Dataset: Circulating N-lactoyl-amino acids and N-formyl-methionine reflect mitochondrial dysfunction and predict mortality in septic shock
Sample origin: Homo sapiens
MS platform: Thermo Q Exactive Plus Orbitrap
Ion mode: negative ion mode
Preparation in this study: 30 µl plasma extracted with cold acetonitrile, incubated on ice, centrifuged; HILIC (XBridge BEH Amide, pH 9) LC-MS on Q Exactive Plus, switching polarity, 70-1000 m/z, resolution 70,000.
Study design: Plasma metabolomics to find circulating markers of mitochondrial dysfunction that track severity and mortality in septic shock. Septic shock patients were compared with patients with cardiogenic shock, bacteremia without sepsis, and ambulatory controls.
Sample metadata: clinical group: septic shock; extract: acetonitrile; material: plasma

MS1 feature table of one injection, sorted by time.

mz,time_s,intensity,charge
187.134,140,2.5e5,-
848.493,140,2.4e5,-
426.055,140,2.2e5,-
543.172,140,2.0e5,-
139.051,140,2.0e5,-
99.009,140,1.7e5,-
130.023,140,1.3e5,-
260.133,140,1.3e5,-
548.214,140,1.3e5,-
593.247,140,1.2e5,-
354.146,140,1.2e5,-
353.086,140,1.2e5,-
454.088,140,9.7e4,-
438.050,140,8.9e4,-
715.315,140,8.6e4,-
198.114,140,8.3e4,-
723.324,141,1.2e6,1
167.083,141,3.2e5,-
438.177,141,2.4e5,-
483.187,141,2.0e5,-
175.059,141,1.9e5,-
242.115,141,1.5e5,-
731.365,141,1.0e5,-
521.250,141,9.7e4,-
106.041,141,8.5e4,-
239.079,142,5.5e5,1
437.218,142,5.2e5,1
537.331,142,3.8e5,1
524.278,142,3.4e5,1
439.234,142,2.5e5,1
420.203,142,1.1e5,-
745.306,142,8.0e4,-
101.061,143,1.6e6,-
259.130,143,8.0e5,-
480.310,143,2.2e5,1
245.114,143,1.5e5,-
499.182,143,1.1e5,-
437.143,143,1.1e5,-
552.239,143,1.1e5,-
116.051,143,8.8e4,-
130.066,144,9.3e5,-
92.026,144,9.6e4,-
166.062,144,8.1e4,-
110.036,146,3.9e5,-
478.294,146,3.2e5,1
171.139,146,2.7e5,-
235.086,146,1.3e5,-
153.067,146,7.9e4,-
275.056,147,9.3e4,-
134.895,148,3.1e5,-
180.012,149,3.3e5,-
309.055,149,2.7e5,-
195.049,149,2.0e5,-
739.318,149,1.1e5,-
211.164,149,7.9e4,-
212.033,150,6.5e5,-
145.014,150,6.4e5,-
249.063,150,4.2e5,-
213.077,150,2.8e5,-
178.051,150,2.1e5,-
187.024,150,1.6e5,-
222.077,150,1.1e5,-
174.056,152,1.6e6,-
151.040,152,1.1e6,-
287.612,152,1.1e6,2
363.072,152,7.9e5,1
254.623,152,7.7e5,2
476.278,152,6.3e5,1
169.123,152,5.4e5,-
427.197,152,5.3e5,-
143.083,152,5.0e5,-
469.226,152,4.3e5,-
173.045,152,4.2e5,-
293.034,152,4.2e5,-
198.992,152,4.0e5,-
608.046,152,3.4e5,-
279.109,152,3.4e5,-
333.065,152,2.8e5,-
218.082,152,2.8e5,-
141.019,152,2.7e5,-
273.044,152,2.7e5,-
157.014,152,2.5e5,-
240.034,152,2.5e5,-
136.017,152,2.5e5,-
512.269,152,2.3e5,-
657.332,152,1.9e5,-
317.066,152,1.9e5,-
276.055,152,1.9e5,-
406.081,152,1.8e5,-
223.134,152,1.7e5,-
210.063,152,1.5e5,-
311.071,152,1.5e5,-
339.018,152,1.4e5,-
285.055,152,1.4e5,-
347.044,152,1.4e5,-
343.140,153,1.3e6,1
263.078,153,1.1e6,2
89.025,153,9.6e5,-
209.046,153,9.6e5,-
319.140,153,9.3e5,1
184.000,153,8.4e5,-
353.125,153,7.4e5,1
452.278,153,7.1e5,1
471.242,153,6.1e5,1
84.009,153,6.1e5,-
252.088,153,6.0e5,-
127.999,153,6.0e5,-
145.051,153,5.7e5,-
175.098,153,4.6e5,-
199.098,153,3.9e5,-
145.087,153,3.6e5,-
201.113,153,3.5e5,-
304.517,153,3.5e5,-
261.024,153,3.4e5,-
296.617,153,3.2e5,-
219.087,153,3.1e5,-
280.029,153,3.0e5,-
461.218,153,2.9e5,-
247.544,153,2.5e5,-
85.066,153,2.3e5,-
280.130,153,2.3e5,-
345.156,153,2.2e5,-
361.046,153,2.2e5,-
288.055,153,2.1e5,-
224.079,153,2.1e5,-
459.169,153,2.1e5,-
191.075,153,2.0e5,-
125.072,153,2.0e5,-
117.929,153,2.0e5,-
234.008,153,1.9e5,-
193.035,153,1.9e5,-
71.050,153,1.7e5,-
88.041,153,1.6e5,-
227.038,153,1.6e5,-
421.078,153,1.5e5,-
231.160,153,1.4e5,-
180.067,153,1.4e5,-
308.052,153,1.4e5,-
309.207,153,1.2e5,-
227.092,153,1.2e5,-
172.958,154,1.6e6,-
155.002,154,1.2e6,-
157.087,154,1.2e6,-
103.004,154,1.2e6,-
119.017,154,1.1e6,-
103.015,154,1.1e6,-
129.056,154,9.3e5,-
285.207,154,8.3e5,1
341.124,154,8.2e5,1
183.103,154,7.7e5,-
281.249,154,7.5e5,1
283.264,154,7.4e5,1
166.039,154,6.7e5,-
181.087,154,6.4e5,-
180.030,154,5.8e5,-
185.013,154,5.6e5,-
185.118,154,5.1e5,-
269.140,154,4.9e5,-
511.218,154,4.8e5,-
185.046,154,4.8e5,-
157.051,154,4.5e5,-
195.066,154,4.2e5,-
323.114,154,3.9e5,-
232.925,154,3.9e5,-
79.957,154,3.8e5,-
241.108,154,3.5e5,-
283.166,154,3.5e5,-
173.118,154,3.4e5,-
109.029,154,3.2e5,-
148.077,154,3.2e5,-
247.045,154,3.2e5,-
154.947,154,2.9e5,-
314.143,154,2.9e5,-
178.984,154,2.9e5,-
213.086,154,2.8e5,-
143.071,154,2.8e5,-
196.062,154,2.8e5,-
155.035,154,2.7e5,-
241.002,154,2.4e5,-
256.236,154,2.4e5,-
275.104,154,2.2e5,-
326.999,154,2.2e5,-
279.135,154,2.1e5,-
220.976,154,2.1e5,-
171.103,154,2.1e5,-
114.028,154,2.0e5,-
303.018,154,2.0e5,-
319.191,154,2.0e5,-
130.015,154,1.9e5,-
169.087,154,1.9e5,-
173.957,154,1.9e5,-
95.980,154,1.9e5,-
435.116,154,1.7e5,-
207.078,154,1.7e5,-
99.007,154,1.6e5,-
108.046,154,1.6e5,-
389.182,154,1.6e5,-
453.140,154,1.6e5,-
397.187,154,1.6e5,-
96.978,154,1.5e5,-
457.281,154,1.4e5,-
296.114,154,1.3e5,-
483.297,154,1.3e5,-
298.075,154,1.2e5,-
168.030,154,1.2e5,-
471.296,154,9.9e4,-
256.629,154,9.6e4,-
268.029,155,1.7e6,1
305.161,155,1.6e6,1
85.005,155,1.4e6,-
127.076,155,1.4e6,-
469.171,155,1.3e6,1
83.025,155,1.2e6,-
232.976,155,1.1e6,1
255.051,155,1.1e6,1
171.066,155,9.8e5,-
401.245,155,9.6e5,1
265.108,155,9.6e5,-
195.030,155,8.2e5,-
325.129,155,7.3e5,1
229.039,155,7.0e5,-
238.072,155,5.6e5,-
172.040,155,5.6e5,-
213.041,155,5.4e5,-
76.970,155,5.1e5,-
230.049,155,4.7e5,-
229.081,155,4.6e5,2
498.063,155,4.1e5,-
253.108,155,3.5e5,-
279.233,155,3.4e5,-
429.213,155,3.3e5,-
196.994,155,3.1e5,-
215.092,155,3.1e5,-
293.176,155,2.9e5,-
187.098,155,2.9e5,-
237.063,155,2.9e5,-
88.004,155,2.9e5,-
227.129,155,2.8e5,-
128.035,155,2.8e5,-
357.083,155,2.7e5,-
158.950,155,2.6e5,-
295.112,155,2.6e5,-
328.997,155,2.6e5,-
179.035,155,2.5e5,-
167.108,155,2.4e5,-
201.077,155,2.3e5,-
220.098,155,2.3e5,-
413.182,155,2.3e5,-
119.050,155,2.2e5,-
263.023,155,2.2e5,-
138.056,155,2.2e5,-
150.002,155,2.0e5,-
97.030,155,1.9e5,-
118.051,155,1.9e5,-
514.284,155,1.8e5,-
111.009,155,1.8e5,-
293.107,155,1.7e5,-
244.976,155,1.6e5,-
155.071,155,1.6e5,-
106.059,155,1.6e5,-
439.161,155,1.6e5,-
321.011,155,1.6e5,-
227.202,155,1.5e5,-
281.010,155,1.5e5,-
359.114,155,1.5e5,-
227.066,155,1.4e5,-
223.098,155,1.4e5,-
122.025,155,1.4e5,-
152.035,155,1.4e5,-
271.028,155,1.3e5,-
229.144,155,1.3e5,-
347.031,155,1.3e5,-
369.187,155,1.2e5,-
195.114,155,1.2e5,-
141.092,155,1.1e5,-
369.124,155,1.1e5,-
162.023,156,1.7e6,-
225.077,156,1.2e6,1
121.029,156,1.2e6,-
202.109,156,1.1e6,-
405.057,156,1.1e6,1
189.113,156,1.1e6,-
558.100,156,8.5e5,1
164.035,156,8.1e5,-
317.124,156,7.4e5,-
268.083,156,7.4e5,-
143.035,156,7.0e5,-
166.051,156,6.7e5,-
218.031,156,6.4e5,-
448.307,156,5.8e5,1
137.024,156,5.1e5,-
389.091,156,5.0e5,1
95.014,156,4.7e5,-
336.159,156,4.3e5,2
283.191,156,4.2e5,-
159.066,156,3.9e5,-
214.094,156,3.8e5,-
551.236,156,3.7e5,-
497.276,156,3.6e5,-
125.024,156,3.1e5,-
344.157,156,3.0e5,-
303.055,156,2.9e5,-
172.098,156,2.7e5,-
285.098,156,2.5e5,-
429.177,156,2.5e5,-
164.072,156,2.5e5,-
179.071,156,2.5e5,-
387.166,156,2.1e5,-
185.082,156,2.1e5,-
473.145,156,2.1e5,-
289.617,156,2.0e5,-
437.181,156,2.0e5,-
136.040,156,1.8e5,-
315.041,156,1.7e5,-
99.045,156,1.6e5,-
178.073,156,1.6e5,-
287.087,156,1.6e5,-
313.002,156,1.5e5,-
314.071,156,1.5e5,-
213.150,156,1.5e5,-
275.023,156,1.4e5,-
295.166,156,1.3e5,-
118.041,156,1.3e5,-
193.062,156,1.2e5,-
180.034,158,1.3e6,1
149.028,158,1.2e6,-
323.019,158,1.0e6,-
149.024,158,7.1e5,-
377.197,158,4.7e5,1
529.252,158,4.3e5,-
329.160,158,4.1e5,-
139.004,158,3.7e5,-
169.051,158,3.4e5,-
187.061,158,3.2e5,-
245.103,158,3.2e5,-
236.971,158,3.1e5,-
214.109,158,3.1e5,-
216.033,158,3.1e5,-
264.091,158,3.1e5,-
375.148,158,2.9e5,-
203.129,158,2.8e5,-
198.065,158,2.6e5,-
369.175,158,2.5e5,-
115.944,158,2.2e5,-
216.124,158,2.1e5,-
271.166,158,2.0e5,-
353.108,158,2.0e5,-
173.082,158,1.8e5,-
199.061,158,1.8e5,-
425.131,158,1.8e5,-
512.222,158,1.6e5,-
285.008,158,1.6e5,-
297.207,158,1.5e5,-
190.051,158,1.4e5,-
271.192,158,1.3e5,-
137.036,159,1.5e6,-
272.060,159,1.2e6,1
219.124,159,1.1e6,-
367.104,159,7.4e5,-
245.093,159,3.8e5,-
161.082,159,3.4e5,-
270.992,159,3.1e5,-
92.023,159,3.0e5,-
451.159,159,2.6e5,-
239.023,159,2.2e5,-
86.025,159,2.1e5,-
154.051,159,1.6e5,-
198.023,159,1.3e5,-
370.909,159,1.3e5,-
215.056,159,1.1e5,-
193.122,160,3.7e5,-
90.022,160,3.2e5,-
194.068,160,2.8e5,-
112.004,160,2.6e5,-
131.035,160,2.0e5,-
204.051,160,1.9e5,-
200.986,160,1.8e5,-
233.067,160,1.5e5,-
90.047,160,1.2e5,-
177.040,160,1.1e5,-
201.088,160,1.1e5,-
567.231,161,1.3e6,1
352.104,161,1.2e6,-
289.002,161,7.0e5,-
140.047,161,4.5e5,-
250.108,161,3.0e5,-
227.087,161,1.9e5,-
87.018,161,1.7e5,-
87.020,161,1.4e5,-
175.061,161,8.5e4,-
165.092,162,7.8e5,1
209.068,162,5.9e5,-
150.056,162,5.0e5,-
96.009,162,3.1e5,-
169.012,162,2.6e5,-
87.013,162,2.2e5,-
113.996,162,2.2e5,-
197.032,162,1.8e5,-
87.004,162,1.7e5,-
122.061,162,1.3e5,-
